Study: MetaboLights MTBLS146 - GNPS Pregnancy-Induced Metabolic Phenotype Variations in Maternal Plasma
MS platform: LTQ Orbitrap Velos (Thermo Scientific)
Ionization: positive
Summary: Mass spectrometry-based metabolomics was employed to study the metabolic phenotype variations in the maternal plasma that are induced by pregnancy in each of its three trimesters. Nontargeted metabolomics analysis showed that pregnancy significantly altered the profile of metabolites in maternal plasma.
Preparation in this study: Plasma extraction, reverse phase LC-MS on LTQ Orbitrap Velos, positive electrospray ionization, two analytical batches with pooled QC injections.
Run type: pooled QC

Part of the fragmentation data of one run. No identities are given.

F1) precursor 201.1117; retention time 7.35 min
peak(183.122, 999); peak(173.107, 22); peak(169.037, 63); peak(165.126, 23); peak(157.060, 26)
peak(155.063, 28); peak(147.142, 68); peak(129.104, 962); peak(111.125, 264)

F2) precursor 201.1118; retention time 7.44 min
peak(183.100, 959); peak(173.093, 21); peak(169.063, 74); peak(165.138, 28); peak(159.204, 17)
peak(157.076, 37); peak(156.084, 11); peak(155.148, 33); peak(153.170, 13); peak(147.080, 63)
peak(145.125, 16); peak(129.102, 999); peak(111.131, 289); peak(101.117, 37)

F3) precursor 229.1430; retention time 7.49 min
peak(211.140, 999); peak(201.163, 13); peak(197.131, 23); peak(193.124, 113); peak(187.069, 15)
peak(185.152, 15); peak(183.037, 14); peak(147.091, 447); peak(142.043, 12); peak(141.105, 37)
peak(129.103, 361); peak(111.086, 48); peak(88.113, 24); peak(71.102, 11)

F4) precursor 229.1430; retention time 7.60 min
peak(215.259, 10); peak(211.179, 999); peak(201.078, 17); peak(197.070, 28); peak(193.172, 125)
peak(187.223, 20); peak(185.197, 14); peak(182.981, 22); peak(147.116, 421); peak(141.165, 51)
peak(129.101, 358); peak(111.115, 57)

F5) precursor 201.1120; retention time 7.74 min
peak(184.001, 10); peak(183.097, 999); peak(173.037, 25); peak(171.123, 14); peak(168.984, 73)
peak(165.137, 25); peak(159.124, 12); peak(158.121, 11); peak(156.980, 38); peak(155.028, 46)
peak(153.102, 20); peak(147.075, 64); peak(145.126, 10); peak(129.054, 883); peak(111.092, 260)
peak(101.086, 33); peak(88.089, 11)

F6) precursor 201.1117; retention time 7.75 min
peak(184.035, 11); peak(183.059, 999); peak(173.027, 34); peak(169.074, 81); peak(165.125, 34)
peak(159.178, 19); peak(156.925, 37); peak(155.122, 44); peak(153.142, 17); peak(147.031, 70)
peak(129.029, 929); peak(111.062, 264); peak(101.125, 43)

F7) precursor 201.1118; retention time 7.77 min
peak(183.090, 999); peak(173.090, 22); peak(171.034, 15); peak(168.987, 85); peak(165.125, 31)
peak(159.187, 19); peak(156.981, 40); peak(155.077, 36); peak(153.062, 20); peak(147.084, 60)
peak(145.130, 17); peak(129.063, 972); peak(119.123, 10); peak(111.062, 266); peak(101.109, 38)

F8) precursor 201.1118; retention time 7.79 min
peak(184.059, 11); peak(183.094, 999); peak(173.104, 37); peak(171.095, 17); peak(169.010, 84)
peak(165.113, 22); peak(159.169, 16); peak(157.028, 36); peak(155.001, 39); peak(147.105, 65)
peak(129.062, 969); peak(111.093, 303); peak(101.111, 40)

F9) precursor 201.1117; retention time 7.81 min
peak(183.037, 999); peak(173.098, 29); peak(171.053, 11); peak(169.017, 93); peak(165.189, 25)
peak(159.129, 17); peak(158.129, 10); peak(157.025, 35); peak(154.999, 40); peak(153.098, 20)
peak(147.062, 78); peak(145.130, 15); peak(141.082, 12); peak(129.034, 884); peak(111.075, 272)
peak(101.053, 41)

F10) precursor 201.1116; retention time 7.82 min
peak(184.012, 15); peak(183.095, 999); peak(173.150, 28); peak(171.038, 17); peak(169.007, 70)
peak(165.104, 28); peak(159.157, 12); peak(157.060, 30); peak(155.046, 35); peak(153.038, 19)
peak(147.044, 49); peak(145.094, 13); peak(129.040, 909); peak(111.083, 261); peak(101.091, 39)
peak(88.124, 10)

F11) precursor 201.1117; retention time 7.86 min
peak(183.082, 999); peak(173.084, 28); peak(171.007, 16); peak(169.005, 94); peak(165.109, 23)
peak(159.122, 19); peak(157.032, 41); peak(155.007, 40); peak(153.122, 22); peak(147.054, 69)
peak(145.178, 11); peak(129.070, 989); peak(111.100, 296)

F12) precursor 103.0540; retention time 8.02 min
peak(85.043, 999); peak(75.074, 45); peak(73.045, 25); peak(71.031, 87); peak(57.029, 10)
peak(54.993, 14)

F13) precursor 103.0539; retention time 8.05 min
peak(91.002, 13); peak(85.083, 999); peak(70.028, 15); peak(54.959, 15)

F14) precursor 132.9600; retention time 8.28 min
peak(118.993, 20); peak(115.087, 70); peak(105.083, 160); peak(101.052, 301); peak(97.105, 42)
peak(90.017, 32); peak(89.013, 999); peak(88.069, 85); peak(87.089, 160)

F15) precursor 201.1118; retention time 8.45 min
peak(186.117, 14); peak(183.098, 999); peak(173.107, 33); peak(172.040, 13); peak(170.991, 57)
peak(169.036, 59); peak(165.106, 24); peak(159.156, 16); peak(156.990, 46); peak(155.026, 100)
peak(153.062, 24); peak(147.100, 67); peak(129.069, 910); peak(111.096, 275); peak(101.103, 48)

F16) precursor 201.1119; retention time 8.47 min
peak(186.240, 19); peak(183.128, 999); peak(173.093, 32); peak(172.108, 17); peak(171.035, 62)
peak(169.094, 65); peak(165.156, 28); peak(159.160, 17); peak(157.041, 42); peak(155.116, 95)
peak(147.113, 66); peak(145.134, 12); peak(129.073, 896); peak(111.126, 281)

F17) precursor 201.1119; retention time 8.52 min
peak(186.157, 21); peak(184.159, 10); peak(183.109, 999); peak(173.090, 37); peak(172.007, 10)
peak(171.036, 50); peak(169.026, 69); peak(165.144, 27); peak(159.124, 11); peak(157.989, 11)
peak(157.017, 53); peak(155.034, 108); peak(153.133, 18); peak(147.157, 65); peak(145.131, 12)
peak(141.113, 12); peak(137.151, 10); peak(129.087, 902); peak(111.100, 287); peak(88.070, 13)

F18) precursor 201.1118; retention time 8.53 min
peak(186.204, 16); peak(183.051, 999); peak(173.061, 30); peak(171.994, 15); peak(170.984, 66)
peak(169.014, 75); peak(165.030, 26); peak(159.114, 20); peak(156.983, 53); peak(156.068, 12)
peak(155.028, 116); peak(153.025, 27); peak(147.040, 64); peak(145.166, 12); peak(129.061, 863)
peak(111.063, 263); peak(101.077, 32)

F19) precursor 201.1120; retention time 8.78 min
peak(186.119, 76); peak(184.064, 37); peak(183.106, 999); peak(173.080, 24); peak(171.018, 30)
peak(169.049, 76); peak(165.195, 21); peak(159.152, 14); peak(157.071, 45); peak(155.038, 58)
peak(153.121, 18); peak(147.084, 65); peak(145.145, 16); peak(137.178, 11); peak(129.102, 932)
peak(111.078, 287); peak(101.064, 37)

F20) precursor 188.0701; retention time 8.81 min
peak(170.088, 118); peak(160.214, 26); peak(146.745, 624); peak(146.135, 999); peak(144.332, 401)
peak(142.314, 27); peak(118.384, 15)

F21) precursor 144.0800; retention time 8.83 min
peak(135.154, 19); peak(132.901, 13); peak(130.125, 10); peak(128.051, 53); peak(127.053, 596)
peak(117.069, 692); peak(116.087, 425); peak(114.109, 29); peak(113.051, 85); peak(112.076, 999)
peak(103.000, 23); peak(101.085, 436); peak(100.114, 209); peak(90.061, 11); peak(86.089, 52)
peak(85.109, 69); peak(72.053, 68); peak(57.936, 30); peak(56.975, 21)

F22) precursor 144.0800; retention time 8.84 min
peak(130.108, 28); peak(127.047, 999); peak(126.082, 308); peak(121.896, 81); peak(118.081, 84)
peak(117.102, 859); peak(115.873, 167); peak(114.155, 17); peak(113.091, 12); peak(112.097, 658)
peak(111.135, 83); peak(109.101, 20); peak(103.003, 56); peak(101.037, 356); peak(99.958, 109)
peak(84.089, 502); peak(83.092, 27); peak(76.089, 18); peak(74.081, 53); peak(73.056, 13)
peak(71.082, 18); peak(58.011, 45)

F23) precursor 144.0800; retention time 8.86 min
peak(128.171, 47); peak(127.027, 999); peak(124.846, 25); peak(117.062, 455); peak(113.128, 30)
peak(112.133, 134); peak(109.093, 30); peak(101.880, 48); peak(101.023, 140); peak(99.999, 28)
peak(88.094, 40); peak(60.090, 29)

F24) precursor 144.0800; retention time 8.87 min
peak(135.068, 91); peak(128.891, 73); peak(127.115, 999); peak(117.157, 640); peak(116.146, 289)
peak(113.112, 43); peak(112.107, 459); peak(101.892, 25); peak(101.046, 356); peak(100.051, 128)
peak(98.138, 80); peak(88.105, 63); peak(85.116, 37); peak(74.027, 36)

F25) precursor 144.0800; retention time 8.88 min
peak(130.849, 25); peak(128.038, 79); peak(127.008, 999); peak(118.142, 42); peak(116.130, 253)
peak(115.051, 29); peak(113.140, 82); peak(112.064, 272); peak(102.008, 50); peak(101.019, 103)
peak(100.053, 32); peak(99.042, 618)

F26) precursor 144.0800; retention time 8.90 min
peak(129.085, 49); peak(127.148, 999); peak(126.025, 329); peak(112.147, 489); peak(111.091, 137)
peak(101.039, 96); peak(98.110, 171); peak(84.117, 35)

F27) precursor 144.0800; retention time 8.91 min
peak(127.157, 999); peak(126.166, 43); peak(118.044, 26); peak(117.157, 460); peak(112.028, 226)
peak(102.132, 20); peak(101.060, 25); peak(99.970, 90); peak(99.095, 338); peak(88.122, 84)
peak(86.050, 29); peak(74.028, 73); peak(60.064, 31)

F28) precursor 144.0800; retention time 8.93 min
peak(140.058, 13); peak(130.081, 21); peak(129.030, 25); peak(128.107, 24); peak(127.157, 999)
peak(122.089, 66); peak(117.103, 298); peak(115.042, 70); peak(113.004, 24); peak(112.147, 334)
peak(111.139, 32); peak(103.131, 13); peak(101.109, 130); peak(100.132, 39); peak(99.114, 480)
peak(60.020, 20)

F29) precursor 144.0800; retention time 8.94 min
peak(130.102, 25); peak(128.022, 49); peak(127.089, 999); peak(126.146, 167); peak(119.116, 17)
peak(116.096, 165); peak(115.035, 47); peak(109.017, 24); peak(102.127, 100); peak(101.004, 133)
peak(99.099, 233); peak(88.085, 58); peak(86.009, 23); peak(85.035, 28)

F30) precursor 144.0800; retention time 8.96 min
peak(128.075, 15); peak(127.016, 999); peak(126.135, 165); peak(117.112, 152); peak(116.061, 116)
peak(113.063, 23); peak(112.040, 363); peak(111.079, 77); peak(109.089, 18); peak(102.129, 53)
peak(100.998, 139); peak(100.067, 51); peak(99.086, 262); peak(98.086, 129); peak(96.000, 11)
peak(86.081, 22); peak(85.105, 23); peak(71.081, 14)
